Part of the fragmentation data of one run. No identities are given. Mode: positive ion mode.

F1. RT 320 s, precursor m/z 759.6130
++++ (>70%):
701.5493
+++ (30-70%):
184.0723
+ (<10%):
185.0816,519.4989,531.4829,532.5067,574.4959,575.5081,618.5107,640.4673,699.4733,699.5554,701.6007,723.5409,741.5322

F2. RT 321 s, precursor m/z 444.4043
++++ (>70%):
427.3044,427.3788
+++ (30-70%):
185.1161,315.1826
++ (10-30%):
121.0636,277.2185,315.2550,399.2219
+ (<10%):
57.0741,89.0646,102.1290,133.0860,135.0774,139.1071,165.0874,165.0945,177.1096,185.1375,203.1299,205.1108,209.1167,221.1427,297.2312,399.2495,427.3316

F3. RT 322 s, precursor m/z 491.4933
++++ (>70%):
491.4919
++ (10-30%):
100.1125
+ (<10%):
56.0594,58.0670,59.0613,59.0677,83.0858,84.0891,101.1132,101.1235,123.1180,165.0907,166.0916,335.3312,352.3412,352.3564,392.2777,408.2153,418.3955,418.4085

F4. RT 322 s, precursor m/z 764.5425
++++ (>70%):
575.5015,764.5346
+++ (30-70%):
579.5345,617.1760
+ (<10%):
616.1921,747.5203

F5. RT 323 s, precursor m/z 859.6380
++++ (>70%):
413.2650
+++ (30-70%):
859.6420
++ (10-30%):
469.3638
+ (<10%):
469.3204,519.5014,712.4342,799.4758

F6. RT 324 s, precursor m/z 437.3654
++++ (>70%):
437.3594
++ (10-30%):
149.0263,256.9679
+ (<10%):
392.2879,419.3489

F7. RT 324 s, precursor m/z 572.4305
++++ (>70%):
572.4274
+++ (30-70%):
429.3727
++ (10-30%):
554.4158
+ (<10%):
99.1205,165.0914,173.0986,177.0966,216.1082,219.1398,340.1830,344.1802,345.2783,414.2668,416.3512,447.3838,508.3695,536.4053

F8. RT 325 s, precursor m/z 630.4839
++++ (>70%):
505.4333
+++ (30-70%):
59.0639,630.4904
++ (10-30%):
517.4647
+ (<10%):
406.3609

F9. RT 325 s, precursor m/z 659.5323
++++ (>70%):
88.1135,534.4830
+++ (30-70%):
518.4943
++ (10-30%):
262.2515,572.4195,599.3229
+ (<10%):
496.4346

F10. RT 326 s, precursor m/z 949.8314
++++ (>70%):
519.4863
++ (10-30%):
469.3622,949.8367
+ (<10%):
470.3596,470.3774,471.3746,485.3620,501.3418,502.3579,503.3457,503.3702,503.4510,517.4617,517.4802,518.4734,531.4802,614.5159

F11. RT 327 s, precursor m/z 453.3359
++++ (>70%):
453.3358
++ (10-30%):
187.0365
+ (<10%):
141.0962,352.2288,435.3842

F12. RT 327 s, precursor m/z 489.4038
++++ (>70%):
489.3994
++ (10-30%):
472.3495
+ (<10%):
59.0626,59.0707,177.1042,317.0984

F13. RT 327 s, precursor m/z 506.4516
++++ (>70%):
506.4446
++ (10-30%):
59.0646,419.3438
+ (<10%):
60.0848,88.1132,88.1236,116.1458,165.0895,419.3661,429.3694,430.3819,475.2321

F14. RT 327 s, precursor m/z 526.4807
++++ (>70%):
100.1110,491.3765
+++ (30-70%):
327.2046
++ (10-30%):
88.1110

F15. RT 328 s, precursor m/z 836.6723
++++ (>70%):
651.5312
+++ (30-70%):
165.0908,429.3730,836.6760
+ (<10%):
179.1093,205.1187,446.3886,446.4129,653.5033,777.4998

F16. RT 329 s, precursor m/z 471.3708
++++ (>70%):
471.3686
++ (10-30%):
413.2589

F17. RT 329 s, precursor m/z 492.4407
++++ (>70%):
102.1289
++ (10-30%):
251.0438,363.1657,419.2323,447.3563,475.2991
+ (<10%):
59.0612,60.0880,307.1086,429.3572,429.3798,475.2899,475.3084

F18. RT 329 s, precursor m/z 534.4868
++++ (>70%):
88.1137,461.4183
+ (<10%):
123.1167,144.1192,394.3770,395.3815,517.2337

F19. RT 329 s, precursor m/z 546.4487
++++ (>70%):
100.1125,546.4425
+++ (30-70%):
473.4146
++ (10-30%):
123.1141,407.3724,429.3745
+ (<10%):
83.0919,124.1192,229.0752,472.4095

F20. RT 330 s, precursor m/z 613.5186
++++ (>70%):
613.5166
++ (10-30%):
327.2905,519.4930
+ (<10%):
85.1082,281.0544,281.0650,488.3560,517.4633,551.3862

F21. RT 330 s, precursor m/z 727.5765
++++ (>70%):
727.5674
+++ (30-70%):
184.0723,668.4375
+ (<10%):
124.9990,146.9804,162.9527,335.2601,503.2776,519.4927,543.4410,544.4238,544.4449,667.4260,667.4625,711.5340,725.2396

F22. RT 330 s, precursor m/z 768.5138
++++ (>70%):
768.5202
++ (10-30%):
184.0692,361.2695
+ (<10%):
579.5178,750.5102

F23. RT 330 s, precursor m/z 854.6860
++++ (>70%):
577.5153
+ (<10%):
149.0247,391.2838,447.3442,626.5191,711.5284,767.4450,767.4715,837.5358,837.5655

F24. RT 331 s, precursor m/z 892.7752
++++ (>70%):
615.5241
++ (10-30%):
429.3694,613.5156,614.5209,875.5529
+ (<10%):
165.0912,327.2970,805.5582,892.7764

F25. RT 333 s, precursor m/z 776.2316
++++ (>70%):
776.2292
+++ (30-70%):
371.0989,590.5305,593.4513
++ (10-30%):
266.9989,281.0533,355.0740,429.0959,503.1003,591.5113,617.1714,717.4443,741.1985
+ (<10%):
184.0742,223.0670,297.0800,338.2726,339.2862,340.2929,341.0145,413.2677,429.0799,445.1270,445.2008,519.1248,519.4819,520.4906,571.4462,571.4800,591.5588,593.4778,638.1537,716.1691,717.4219,725.5328

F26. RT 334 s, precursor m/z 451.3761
++++ (>70%):
451.3734
+++ (30-70%):
409.3357
++ (10-30%):
151.0738,165.0914,177.0887,209.1139,219.1454,247.1691,265.1811,335.2542,373.3177,391.3083,391.3276
+ (<10%):
59.0615,71.0860,88.1156,163.0752,167.1020,205.1212,233.1501,251.1597,275.2090,307.2252

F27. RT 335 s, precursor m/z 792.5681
++++ (>70%):
339.2897
+++ (30-70%):
792.5621
++ (10-30%):
733.4337,775.5277,775.5544
+ (<10%):
162.9653,184.0671,337.2757,341.3046,341.3207,519.4901,601.5335,602.5118,757.5314

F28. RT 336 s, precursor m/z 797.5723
++++ (>70%):
519.4885
++ (10-30%):
207.9956,459.2479
+ (<10%):
363.2811,430.3737,461.2701,469.3656,529.4796,555.4142,611.5217,612.5482,702.3199,737.5425

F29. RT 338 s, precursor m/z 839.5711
++++ (>70%):
579.5330
+++ (30-70%):
839.5604
++ (10-30%):
822.5327
+ (<10%):
449.3524,754.4980,781.5410,822.5746

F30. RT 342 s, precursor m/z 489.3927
++++ (>70%):
489.3943
+++ (30-70%):
429.3698
++ (10-30%):
177.0922
+ (<10%):
131.0854,135.1193,137.0957,149.0972,163.0766,165.0898,173.1353,175.1419,191.1070,191.1426,205.1241,219.1350,233.1604,261.1767,289.2160,303.2336,317.2860,345.2761,373.3152,383.3629,401.3553,401.3799,411.3589

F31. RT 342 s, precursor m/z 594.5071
++++ (>70%):
469.3669
+++ (30-70%):
594.5016
++ (10-30%):
88.1116,429.3671,489.3953
+ (<10%):
104.1104,371.0932,429.0893,489.3782

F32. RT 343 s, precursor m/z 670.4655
++++ (>70%):
653.4366
+++ (30-70%):
670.4690
++ (10-30%):
105.0705
+ (<10%):
413.3290,533.3857,653.4009

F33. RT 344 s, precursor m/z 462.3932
++++ (>70%):
445.3646
+++ (30-70%):
427.3546,445.3799,462.3970
++ (10-30%):
341.0140,385.3478,429.0698,429.1049,445.1117
+ (<10%):
147.0643,165.0982,166.0917,167.0699,341.0323

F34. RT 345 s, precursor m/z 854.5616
++++ (>70%):
854.5693
++ (10-30%):
184.0736
+ (<10%):
420.3799,651.5298,651.5558

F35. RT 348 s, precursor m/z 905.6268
++++ (>70%):
628.5366
++ (10-30%):
627.5331,888.5654
+ (<10%):
341.3047,342.3081

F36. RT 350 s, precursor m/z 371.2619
++++ (>70%):
371.2654
+++ (30-70%):
362.2601
++ (10-30%):
162.9480
+ (<10%):
59.0648,71.0807,73.0297,87.0465,101.0609,118.9256,166.0938,199.1078,222.0173,222.0265,242.1085,259.1970,264.2741,311.1528,326.1606

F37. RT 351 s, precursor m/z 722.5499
++++ (>70%):
722.5481
+ (<10%):
184.0854,264.2740,280.2586,280.2686,311.2474,346.0130,462.7933,502.4996,520.5118,531.4845,682.4531,692.9857,693.0126,693.5073,720.2343

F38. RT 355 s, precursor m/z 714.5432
++++ (>70%):
573.4872
+++ (30-70%):
184.0740
+ (<10%):
124.9987

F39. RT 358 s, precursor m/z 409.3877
++++ (>70%):
149.0231,392.2882
+++ (30-70%):
150.0280,409.3858
++ (10-30%):
167.0326,370.2534
+ (<10%):
57.0735,71.0887,113.1332,121.1020,135.1181,163.1461,168.0342,168.0456,187.1472,189.1625,191.1789,261.1505,279.1620,280.1632,308.1833,313.2881,353.3169,358.1688,379.2513,379.2725,391.2794,391.3240

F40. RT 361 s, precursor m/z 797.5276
++++ (>70%):
797.5264
+ (<10%):
59.0529,184.0740,185.0767,195.0035,227.1333,233.1656,267.2863,361.2733,362.2776,390.3101,449.9641,449.9910,524.3630,540.3190,545.4954,611.3600,611.5380,611.8538,633.1509,702.2507,702.2616,702.2997,712.5605,729.4887,737.2172,737.3973,737.4433,738.4229,739.5587,739.5772,744.5433,765.5770

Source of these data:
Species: Homo sapiens
Material: subcutaneous adipose tissue
Method: QTOF positive mode
Treatment: before acute exercise
Study: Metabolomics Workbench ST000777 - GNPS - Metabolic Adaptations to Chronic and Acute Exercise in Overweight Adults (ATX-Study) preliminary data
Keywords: Metabolomics Workbench, ST000777, MS analysis
